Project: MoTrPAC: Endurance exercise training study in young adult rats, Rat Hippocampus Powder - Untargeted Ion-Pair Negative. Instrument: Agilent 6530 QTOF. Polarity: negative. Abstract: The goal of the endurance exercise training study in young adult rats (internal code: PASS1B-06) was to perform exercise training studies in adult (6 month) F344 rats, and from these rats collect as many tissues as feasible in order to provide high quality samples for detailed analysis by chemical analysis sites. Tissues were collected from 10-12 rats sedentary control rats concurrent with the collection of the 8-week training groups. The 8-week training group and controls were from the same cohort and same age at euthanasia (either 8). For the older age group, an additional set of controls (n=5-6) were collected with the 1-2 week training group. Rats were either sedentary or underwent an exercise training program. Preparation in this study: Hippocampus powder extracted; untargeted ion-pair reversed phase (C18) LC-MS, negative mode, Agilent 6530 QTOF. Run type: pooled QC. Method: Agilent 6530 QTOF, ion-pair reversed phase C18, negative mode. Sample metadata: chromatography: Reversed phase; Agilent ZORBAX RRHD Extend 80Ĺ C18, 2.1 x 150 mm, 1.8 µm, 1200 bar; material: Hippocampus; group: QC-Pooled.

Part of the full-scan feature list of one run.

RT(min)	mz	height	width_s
14.67	815.281	3.9e3	9
14.67	990.993	2.9e3	13
14.67	501.346	2.5e3	4
14.67	985.237	2.4e3	9
14.67	824.555	2.4e3	7
14.67	475.175	2.3e3	9
14.67	478.150	1.9e3	8
14.67	880.444	1.8e3	10
14.67	512.319	1.3e3	5
14.67	953.034	1.2e3	14
14.67	924.407	1.1e3	9
14.67	1052.027	1.0e3	14
14.69	906.012	3.5e3	12
14.69	730.304	3.2e3	10
14.69	199.170	2.8e3	6
14.69	734.413	2.7e3	7
14.69	130.944	2.3e3	25
14.69	506.204	2.3e3	5
14.69	902.426	1.7e3	8
14.69	741.809	1.7e3	25
14.69	560.153	1.6e3	8
14.69	1081.718	1.4e3	24
14.69	563.126	1.4e3	9
14.69	1155.189	1.3e3	7
14.69	566.236	1.3e3	5
14.69	1066.032	1.1e3	10
14.69	1110.039	1.1e3	15
14.69	132.924	1.1e3	18
14.69	1009.385	1.0e3	9
14.71	481.258	4.6e3	6
14.71	725.289	2.2e3	6
14.71	813.244	1.5e3	7
14.71	468.283	1.3e3	8
14.71	787.612	1.3e3	25
14.71	323.169	1.1e3	7
14.71	988.026	1.0e3	4
14.72	931.464	4.2e3	9
14.72	728.266	3.3e3	6
14.72	1038.424	2.7e3	9
14.72	1123.403	2.2e3	9
14.72	822.611	2.0e3	25
14.72	397.227	1.9e3	5
14.72	1126.025	1.5e3	7
14.72	1142.040	1.4e3	13
14.72	497.317	1.1e3	12
14.72	992.022	1.1e3	16
14.72	1156.029	1.1e3	4
14.72	1030.017	1.0e3	12
14.74	786.269	4.3e3	6
14.74	1044.176	4.0e3	7
14.74	914.073	3.9e3	5
14.74	783.294	3.5e3	7
14.74	1129.153	3.4e3	6
14.74	810.599	2.7e3	25
14.74	441.254	1.8e3	5
14.74	871.247	1.7e3	6
14.74	526.316	1.3e3	6
14.74	528.474	1.1e3	12
14.76	390.312	1.7e3	22
14.76	868.273	1.5e3	9
14.76	485.280	1.5e3	20
14.76	1138.663	1.1e3	5
14.76	865.297	1.1e3	5
14.76	1034.022	1.1e3	8
14.77	1003.606	4.6e3	5
14.77	845.183	4.1e3	6
14.77	1050.606	3.4e3	8
14.77	494.332	2.9e3	12
14.77	570.328	2.9e3	22
14.77	489.366	2.4e3	24
14.77	672.253	2.1e3	5
14.77	495.334	2.0e3	17
14.77	930.162	1.8e3	11
14.77	1137.541	1.8e3	4
14.77	1159.526	1.6e3	4
14.77	882.616	1.4e3	18
14.77	1091.657	1.4e3	5
14.77	1162.029	1.2e3	6
14.77	1100.113	1.2e3	6
14.77	1135.686	1.1e3	5
14.77	472.339	1.0e3	13
14.77	1158.024	9.7e2	8
14.79	959.581	4.6e3	7
14.79	522.304	4.0e3	7
14.79	253.218	3.4e3	7
14.79	730.621	3.2e3	23
14.79	637.278	2.3e3	6
14.79	1047.632	2.2e3	7
14.79	1094.631	1.9e3	9
14.79	916.442	1.9e3	6
14.79	967.462	1.7e3	7
14.79	945.481	1.7e3	9
14.79	1015.137	1.7e3	6
14.79	810.206	1.5e3	6
14.79	1052.441	1.5e3	5
14.79	1054.637	1.4e3	4
14.79	468.285	1.3e3	9
14.79	558.294	1.3e3	25
14.79	1006.010	1.0e3	7
14.79	955.998	1.0e3	11
14.79	895.187	9.9e2	6
14.81	393.261	4.2e3	6
14.81	783.476	4.1e3	7
14.81	739.448	3.4e3	6
14.81	616.250	3.3e3	8
14.81	966.586	2.7e3	6
14.81	963.607	2.7e3	7
14.81	557.427	2.7e3	8
14.81	830.477	2.5e3	6
14.81	894.460	2.2e3	6
14.81	667.625	1.9e3	19
14.81	785.498	1.8e3	6
14.81	1007.625	1.7e3	5
14.81	1010.613	1.6e3	7
14.81	629.247	1.5e3	7
14.81	456.334	1.4e3	7
14.81	695.421	1.4e3	7
14.81	786.452	1.3e3	6
14.81	541.313	1.1e3	6
14.82	410.237	4.7e3	5
14.82	694.234	4.5e3	6
14.82	496.313	4.3e3	13
14.82	919.582	4.0e3	7
14.82	878.533	3.7e3	6
14.82	835.050	2.8e3	7
14.82	922.560	2.6e3	7
14.82	864.189	2.4e3	5
14.82	957.429	2.1e3	5
14.82	714.297	1.9e3	6
14.82	492.165	1.8e3	7
14.82	727.642	1.8e3	16
14.82	669.295	1.6e3	7
14.82	823.615	1.5e3	19
14.82	632.281	1.5e3	31
14.82	613.276	1.4e3	8
14.82	323.189	1.4e3	5
14.82	799.273	1.3e3	6
14.82	857.461	1.2e3	5
14.82	663.295	1.2e3	6
14.82	883.618	1.1e3	16
14.82	469.029	1.0e3	25
14.82	402.297	9.9e2	11
14.84	557.385	3.7e3	6
14.84	1047.546	9.8e2	5
14.86	407.187	4.2e3	7
14.86	743.480	4.1e3	5
14.86	779.212	3.3e3	6
14.86	494.297	3.1e3	33
14.86	651.379	2.9e3	6
14.86	834.507	2.4e3	6
14.86	659.422	2.0e3	5
14.86	688.283	1.9e3	6
14.86	1025.562	1.4e3	7
14.86	790.484	1.3e3	5
14.86	554.310	1.1e3	6
14.86	592.255	1.0e3	8
14.86	584.348	9.7e2	10
14.87	571.290	4.1e3	7
14.87	983.998	3.3e3	25
14.87	872.453	2.7e3	9
14.87	755.212	2.6e3	6
14.87	687.326	2.2e3	6
14.87	493.339	1.7e3	8
14.87	758.339	1.4e3	7
14.87	553.333	1.3e3	12
14.87	738.278	1.2e3	6
14.87	1034.142	1.1e3	6
14.87	728.644	1.1e3	19
14.87	667.256	1.0e3	6
14.87	751.077	1.0e3	5
14.87	631.329	9.7e2	5
14.92	59.010	4.7e3	4
14.92	892.449	3.7e3	4
14.92	552.290	3.2e3	4
14.92	949.096	3.1e3	4
14.92	957.358	3.0e3	4
14.92	688.235	2.9e3	4
14.92	411.135	2.3e3	4
14.92	579.299	2.2e3	4
14.92	544.240	2.1e3	4
14.92	810.539	1.8e3	4
14.92	823.556	1.2e3	4
14.94	552.234	4.5e3	4
14.94	714.244	4.2e3	7
14.94	1049.484	4.0e3	4
14.94	864.125	3.7e3	4
14.94	1091.530	3.5e3	4
14.94	1034.065	2.6e3	4
14.94	980.949	2.1e3	4
14.94	826.407	1.9e3	4
14.94	884.188	1.8e3	7
14.94	799.216	1.8e3	4
14.94	1119.036	1.7e3	4
14.94	303.211	1.6e3	4
14.94	493.303	1.5e3	4
14.94	475.291	1.4e3	4
14.94	1072.471	1.3e3	4
14.94	112.978	1.2e3	4
14.94	848.388	1.2e3	4
14.94	773.204	1.1e3	4
